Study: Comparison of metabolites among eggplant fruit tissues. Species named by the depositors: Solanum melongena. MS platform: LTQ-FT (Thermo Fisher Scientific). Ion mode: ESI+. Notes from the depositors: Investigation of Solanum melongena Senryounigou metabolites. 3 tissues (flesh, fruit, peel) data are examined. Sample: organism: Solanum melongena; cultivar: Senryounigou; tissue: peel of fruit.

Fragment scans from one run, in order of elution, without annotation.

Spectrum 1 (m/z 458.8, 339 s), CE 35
207.0	16
290.8	100
374.6	25

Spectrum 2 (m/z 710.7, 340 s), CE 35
290.9	13
458.6	32
542.5	100
543.5	6
624.4	13
625.8	5
626.5	19
662.4	9
664.5	6

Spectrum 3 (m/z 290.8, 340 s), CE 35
206.9	100

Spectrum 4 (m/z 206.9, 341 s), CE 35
122.9	100

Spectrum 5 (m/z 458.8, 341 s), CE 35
207.0	17
290.8	100
374.5	25

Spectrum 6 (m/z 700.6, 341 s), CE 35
290.8	5
448.6	20
450.0	6
450.7	12
532.5	100
534.0	22
534.6	93
542.5	15
544.4	5
616.4	35
617.7	9
618.5	30

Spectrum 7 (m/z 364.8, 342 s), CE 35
280.8	100

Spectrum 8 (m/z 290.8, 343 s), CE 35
206.9	100

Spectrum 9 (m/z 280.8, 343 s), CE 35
112.9	100
196.9	91

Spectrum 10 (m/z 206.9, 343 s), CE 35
122.9	100

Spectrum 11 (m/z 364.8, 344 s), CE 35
280.8	100
327.1	11

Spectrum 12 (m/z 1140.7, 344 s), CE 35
1010.6	4
1081.7	100
1082.6	50
1083.6	20
1084.7	6
1121.7	39
1122.6	25
1123.7	9

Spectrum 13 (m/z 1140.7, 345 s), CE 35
1010.6	6
1081.6	100
1082.7	56
1083.7	23
1084.8	8
1121.7	39
1122.7	20
1123.6	8

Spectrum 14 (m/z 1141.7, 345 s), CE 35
1010.7	4
1081.7	100
1082.6	63
1083.6	27
1084.7	8
1121.7	38
1122.7	23
1123.8	9

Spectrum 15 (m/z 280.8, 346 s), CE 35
86.0	22
112.9	28
149.0	12
151.2	5
167.0	8
196.8	52
203.9	9
205.0	100
206.0	10
207.0	35
208.1	8
243.1	5
244.2	11
246.4	7
247.3	8
249.0	68
250.2	6
265.4	10

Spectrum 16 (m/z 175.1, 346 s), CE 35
60.1	25
116.1	24
130.2	22
140.0	29
141.2	7
157.1	37
158.1	100
159.0	16

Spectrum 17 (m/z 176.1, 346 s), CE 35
60.1	22
112.2	5
116.2	26
130.1	18
140.1	32
141.2	9
157.1	29
158.1	100
159.1	15

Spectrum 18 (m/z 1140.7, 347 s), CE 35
1081.6	100
1082.7	55
1083.7	25
1084.7	4
1121.6	38
1122.6	20
1123.7	8

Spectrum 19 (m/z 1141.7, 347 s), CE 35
1010.5	5
1081.7	100
1082.7	59
1083.6	27
1084.6	6
1121.7	39
1122.7	22
1123.6	9

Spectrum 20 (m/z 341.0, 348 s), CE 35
209.0	100

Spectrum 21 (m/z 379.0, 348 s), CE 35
209.0	30
247.9	25
309.3	15
310.0	100
311.0	15
312.0	30

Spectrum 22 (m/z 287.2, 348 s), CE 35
116.5	10
155.2	11
156.1	41
175.0	53
188.9	29
198.2	42
209.2	28
210.1	22
211.1	51
213.1	8
225.0	10
242.0	11
247.9	100
249.2	19
250.0	92
251.1	81
268.1	10
269.1	35

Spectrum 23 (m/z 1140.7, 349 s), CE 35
1081.6	100
1082.7	55
1083.7	18
1084.7	6
1121.7	34
1122.7	23
1123.7	9

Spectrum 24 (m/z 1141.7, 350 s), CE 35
1010.6	5
1053.6	4
1081.6	100
1082.7	64
1083.7	24
1084.7	7
1121.6	36
1122.7	28
1123.7	12

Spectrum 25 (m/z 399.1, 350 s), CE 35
136.1	4
250.2	100
251.2	11
298.1	41
299.1	5

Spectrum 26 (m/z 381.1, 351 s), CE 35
311.3	10
312.0	100
313.0	13
314.1	11

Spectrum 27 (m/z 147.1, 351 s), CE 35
130.0	100
131.1	6

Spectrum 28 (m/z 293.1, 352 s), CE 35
130.2	5
147.1	100

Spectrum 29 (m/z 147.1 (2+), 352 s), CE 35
130.1	100
131.1	5

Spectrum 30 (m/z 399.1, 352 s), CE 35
250.2	100
251.2	12
298.1	43
299.2	5
